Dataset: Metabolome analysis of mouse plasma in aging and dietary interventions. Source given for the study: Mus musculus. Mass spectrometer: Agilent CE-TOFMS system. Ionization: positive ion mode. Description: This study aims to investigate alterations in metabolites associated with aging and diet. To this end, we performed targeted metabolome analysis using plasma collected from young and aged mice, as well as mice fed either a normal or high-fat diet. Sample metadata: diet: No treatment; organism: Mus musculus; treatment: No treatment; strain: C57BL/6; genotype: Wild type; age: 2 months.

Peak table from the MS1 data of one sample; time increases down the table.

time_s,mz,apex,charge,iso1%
2129,67.380,2.5e3,-,-
2131,66.024,8.7e3,-,-
2131,165.063,6.9e3,-,-
2131,66.315,6.6e3,-,-
2131,66.409,5.9e3,-,-
2131,64.981,2.8e3,-,-
2132,267.229,2.3e3,-,-
2132,66.441,5.5e3,-,-
2135,84.959,2.5e3,-,-
2136,153.031,7.2e3,-,-
2137,203.073,3.1e3,-,-
2140,165.008,2.8e3,-,-
2140,297.239,2.4e3,-,-
2140,129.029,7.2e3,-,-
2140,66.399,5.7e3,-,-
2140,67.171,3.5e3,-,-
2140,165.015,2.7e3,-,-
2140,67.266,2.7e3,-,-
2141,66.728,4.0e3,-,-
2141,162.996,3.7e3,-,-
2141,97.213,2.4e3,-,-
2142,68.998,5.4e3,-,-
2142,68.018,4.1e3,-,-
2142,64.868,2.2e3,-,-
2143,134.039,3.1e3,-,-
2144,66.029,8.9e3,-,-
2144,64.016,3.1e3,-,-
2145,66.437,5.8e3,-,-
2145,107.069,4.0e3,-,-
2146,66.653,4.3e3,-,-
2148,258.110,2.4e3,-,-
2148,153.036,7.0e3,-,-
2149,116.996,5.3e3,-,-
2151,66.568,4.8e3,-,-
2151,67.442,2.2e3,-,-
2152,97.172,5.6e3,-,-
2152,161.059,2.5e3,-,-
2154,182.033,3.2e3,-,-
2154,67.238,2.8e3,-,-
2154,84.961,3.5e3,-,-
2154,66.945,3.4e3,-,-
2154,93.053,3.3e3,-,-
2154,67.200,3.0e3,-,-
2155,116.991,7.2e3,-,-
2155,162.991,6.0e3,-,-
2155,135.028,4.4e3,-,-
2155,101.009,3.0e3,-,-
2155,203.072,2.8e3,-,-
2155,111.991,2.6e3,-,-
2156,83.150,2.6e3,-,-
2158,66.253,7.6e3,-,-
2158,267.228,2.2e3,-,-
2159,116.997,4.2e3,-,-
2159,107.073,3.6e3,-,-
2159,87.042,3.0e3,-,-
2160,67.261,2.8e3,-,-
2160,116.986,4.4e3,-,-
2162,425.213,6.8e3,-,-
2162,67.214,3.0e3,-,-
2162,64.018,2.7e3,-,-
2162,203.066,2.6e3,-,-
2162,179.034,3.0e3,-,-
2162,162.991,3.0e3,-,-
2166,169.045,3.3e3,-,-
2166,67.285,2.7e3,-,-
2167,67.021,3.2e3,-,-
2168,66.888,3.3e3,-,-
2168,68.076,2.8e3,-,-
2168,197.229,2.4e3,-,-
2168,255.088,3.1e3,-,-
2169,179.074,6.2e3,2,23
2169,171.090,4.1e3,-,-
2170,644.012,9.1e3,-,-
2170,385.291,2.9e3,-,-
2170,67.238,2.7e3,-,-
2171,311.254,8.3e3,1,20
2171,64.831,2.2e3,-,-
2172,297.239,4.6e3,-,-
2172,117.042,3.2e3,-,-
2172,67.323,2.5e3,-,-
2172,429.320,2.4e3,-,-
2174,151.066,7.6e3,-,-
2174,212.064,4.8e3,-,-
2174,166.042,3.1e3,-,-
2174,66.315,6.3e3,-,-
2174,213.064,3.6e3,-,-
2175,66.493,4.8e3,-,-
2175,197.224,2.3e3,-,-
2176,385.298,2.7e3,-,-
2176,297.245,3.9e3,-,-
2176,426.220,3.6e3,-,-
2179,66.024,7.6e3,-,-
2180,204.577,6.7e3,-,-
2180,104.041,3.9e3,-,-
2180,115.428,3.4e3,-,-
2180,217.090,2.9e3,-,-
2180,241.107,2.6e3,-,-
2180,292.093,5.5e3,-,-
2180,336.105,4.5e3,-,-
2180,174.536,3.7e3,-,-
